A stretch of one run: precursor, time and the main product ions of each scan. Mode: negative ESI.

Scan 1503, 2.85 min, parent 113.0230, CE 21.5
68.994;100.0

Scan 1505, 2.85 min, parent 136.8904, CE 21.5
56.978;4.8
93.033;8.7
115.108;5.7
136.891;100.0

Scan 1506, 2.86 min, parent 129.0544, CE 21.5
55.135;30.6
66.290;28.9
71.225;100.0
71.230;65.8
71.233;53.7
96.416;26.6
99.924;43.5
101.263;25.1
129.054;38.6

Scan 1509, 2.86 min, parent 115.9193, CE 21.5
99.924;11.0
115.919;100.0

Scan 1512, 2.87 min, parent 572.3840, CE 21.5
56.930;6.2
83.084;3.5
90.976;3.2
209.247;3.4
287.286;30.2
304.890;4.7
512.363;100.0
513.370;14.2

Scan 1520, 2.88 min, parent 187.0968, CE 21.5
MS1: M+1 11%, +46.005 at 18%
97.930;10.0
98.938;12.8
99.924;12.8
113.925;28.1
125.096;42.9
142.928;8.8
143.897;5.8
158.892;7.4
159.892;9.7
187.097;100.0

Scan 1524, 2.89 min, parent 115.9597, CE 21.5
99.924;100.0
115.960;6.1

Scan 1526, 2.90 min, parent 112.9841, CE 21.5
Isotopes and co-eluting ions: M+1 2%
68.994;100.0
112.984;9.3

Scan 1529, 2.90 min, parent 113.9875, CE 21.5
68.994;100.0
69.998;94.5
97.930;55.8
113.987;23.7

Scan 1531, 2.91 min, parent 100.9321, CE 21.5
99.924;43.9
100.890;0.5
100.898;0.7
100.924;56.0
100.932;100.0
100.964;0.7

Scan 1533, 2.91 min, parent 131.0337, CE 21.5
85.064;16.1
87.044;20.7
99.924;85.0
113.925;100.0
131.034;9.6

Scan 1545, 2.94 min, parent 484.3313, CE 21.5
196.037;12.3
258.779;4.3
287.286;100.0
288.293;13.8
484.332;99.1

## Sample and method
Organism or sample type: Solanum lycopersicum
MS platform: Thermo Q Exactive Plus Orbitrap
Strain: Moneymaker
Method: C30 reversed phase, negative mode
Treatment: hypoxia (48 h waterlogging)
Material: roots
Extract: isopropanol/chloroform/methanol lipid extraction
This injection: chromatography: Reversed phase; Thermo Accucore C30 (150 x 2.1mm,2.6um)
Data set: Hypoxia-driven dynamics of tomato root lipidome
